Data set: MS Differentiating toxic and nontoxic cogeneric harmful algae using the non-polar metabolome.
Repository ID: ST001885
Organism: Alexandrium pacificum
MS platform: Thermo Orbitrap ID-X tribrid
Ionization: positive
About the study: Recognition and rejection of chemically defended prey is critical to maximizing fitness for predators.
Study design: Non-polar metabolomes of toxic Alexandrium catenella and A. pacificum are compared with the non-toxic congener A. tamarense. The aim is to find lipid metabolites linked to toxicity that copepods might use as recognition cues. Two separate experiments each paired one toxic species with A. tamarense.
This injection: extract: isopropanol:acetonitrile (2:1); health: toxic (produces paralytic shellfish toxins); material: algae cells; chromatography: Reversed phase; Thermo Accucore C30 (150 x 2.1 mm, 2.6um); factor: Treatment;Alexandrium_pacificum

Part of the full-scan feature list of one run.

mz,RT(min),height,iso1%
649.519,4.04,8.6e5,63
634.504,4.04,8.4e5,53
611.467,4.04,7.7e5,52
604.515,4.04,7.6e5,-
754.583,4.04,6.9e5,59
285.242,4.04,6.8e5,-
1035.964,4.04,6.6e5,87
658.508,4.05,2.5e6,49
675.534,4.05,2.4e6,56
660.520,4.05,2.4e6,32
808.651,4.05,1.3e6,42
606.509,4.05,1.3e6,32
683.544,4.05,1.2e6,-
760.557,4.05,1.2e6,-
632.493,4.05,1.1e6,52
543.441,4.05,1.1e6,38
590.478,4.05,8.8e5,39
688.551,4.05,6.1e5,49
657.528,4.05,6.0e5,24
631.491,4.05,1.6e6,-
913.586,4.05,6.7e5,52
640.494,4.07,1.7e6,48
676.551,4.07,1.1e6,-
772.573,4.07,8.5e5,41
852.635,4.07,7.4e5,61
817.510,4.08,2.0e6,51
815.564,4.08,1.4e6,-
815.554,4.08,1.4e6,-
1194.818,4.08,1.2e6,70
840.583,4.08,1.0e6,48
1641.130,4.09,1.1e6,137
752.604,4.09,1.0e6,49
1607.077,4.09,7.9e5,113
604.494,4.10,2.4e6,45
702.568,4.10,8.7e5,-
1111.937,4.10,8.2e5,70
674.536,4.11,4.0e6,36
655.570,4.11,2.1e6,-
648.520,4.11,1.8e6,50
591.498,4.11,1.4e6,41
532.436,4.11,1.2e6,32
676.551,4.11,9.9e5,-
375.253,4.11,9.0e5,-
924.693,4.11,8.9e5,79
564.462,4.11,8.8e5,-
287.201,4.11,7.8e5,-
524.467,4.11,6.3e5,-
834.667,4.11,6.1e5,43
609.509,4.12,4.3e6,35
1499.047,4.12,2.6e6,93
359.258,4.12,2.1e6,25
669.488,4.12,1.9e6,50
696.614,4.12,1.6e6,43
385.274,4.12,1.5e6,23
451.462,4.12,1.5e6,27
173.449,4.12,6.9e5,-
701.551,4.12,6.7e5,33
731.536,4.14,2.3e6,33
710.629,4.14,1.1e6,-
600.520,4.14,7.7e5,-
392.288,4.14,6.4e5,-
788.619,4.14,6.0e5,54
679.671,4.14,5.9e5,-
663.499,4.14,5.5e5,-
794.578,4.15,3.5e6,-
588.499,4.15,2.0e6,29
780.562,4.15,1.7e6,51
752.544,4.15,1.7e6,39
692.525,4.15,8.4e5,71
725.454,4.15,8.3e5,51
716.525,4.15,6.9e5,56
1395.971,4.16,1.8e6,88
613.483,4.16,1.3e6,41
949.569,4.16,1.1e6,72
570.488,4.16,7.5e5,44
173.448,4.16,6.7e5,-
652.551,4.16,1.2e6,53
778.547,4.16,1.2e6,58
672.520,4.16,8.1e5,49
680.583,4.16,6.7e5,45
367.336,4.16,6.6e5,39
735.566,4.16,5.6e5,-
1321.956,4.16,5.6e5,99
624.520,4.17,1.0e6,31
629.475,4.17,5.9e5,52
800.529,4.18,7.5e5,-
616.494,4.18,5.7e5,-
930.645,4.19,2.0e6,62
629.497,4.19,1.8e6,-
790.538,4.19,6.6e5,64
1000.724,4.20,1.8e6,57
958.677,4.20,1.5e6,55
1014.739,4.20,1.4e6,52
764.625,4.20,9.9e5,45
512.551,4.21,1.4e6,42
766.583,4.21,9.3e5,61
526.567,4.21,8.7e5,37
780.596,4.21,6.8e5,51
628.494,4.22,4.0e6,-
602.478,4.22,3.1e6,37
